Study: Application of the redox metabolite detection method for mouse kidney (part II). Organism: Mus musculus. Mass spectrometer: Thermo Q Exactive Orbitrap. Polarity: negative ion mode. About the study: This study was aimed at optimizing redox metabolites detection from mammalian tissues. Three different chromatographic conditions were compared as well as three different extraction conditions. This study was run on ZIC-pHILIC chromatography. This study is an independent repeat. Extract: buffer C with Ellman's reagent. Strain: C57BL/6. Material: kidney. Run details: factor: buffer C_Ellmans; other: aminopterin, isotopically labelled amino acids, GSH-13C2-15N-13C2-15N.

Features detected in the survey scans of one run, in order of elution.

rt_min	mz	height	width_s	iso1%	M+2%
12.79	402.996	2.0e5	13	15	-
12.79	323.029	1.2e5	13	-	-
12.79	174.017	8.0e4	68	-	-
12.79	265.148	7.7e4	113	-	-
12.79	638.961	6.9e4	13	-	-
12.81	347.026	2.4e5	16	-	-
12.83	116.929	8.5e5	48	-	-
12.83	100.986	7.5e5	13	-	-
12.83	96.970	6.2e5	65	-	-
12.83	240.871	1.5e5	17	-	-
12.83	113.024	1.1e5	22	-	-
12.83	238.870	1.0e5	19	-	-
12.83	237.871	9.9e4	22	-	-
12.83	234.872	8.6e4	25	-	-
12.83	111.020	6.7e4	22	-	-
12.94	189.004	8.1e5	17	6	-
12.94	187.966	2.2e5	22	-	-
12.97	94.993	1.8e5	68	-	-
12.97	131.083	9.6e4	20	-	-
12.97	143.976	7.0e4	20	-	-
13.01	231.992	6.7e4	26	-	-
13.05	129.019	5.5e5	9	-	-
13.08	276.932	8.7e4	123	-	-
13.12	235.954	6.7e4	37	-	-
13.19	143.108	8.0e5	26	-	-
13.19	147.030	4.1e5	26	8	-
13.19	95.980	2.6e5	33	-	-
13.19	94.993	1.8e5	13	-	-
13.23	100.986	8.2e5	57	-	-
13.26	122.968	4.7e5	85	-	-
13.26	96.977	1.6e5	11	-	-
13.26	127.004	1.1e5	24	-	-
13.26	220.936	9.3e4	28	-	-
13.26	134.973	7.2e4	236	-	-
13.30	90.971	5.4e5	35	-	-
13.34	224.916	1.7e5	111	-	-
13.34	264.908	8.1e4	55	-	-
13.37	174.955	1.3e5	93	-	-
13.48	135.945	1.1e5	145	-	-
13.52	232.925	2.1e5	77	-	-
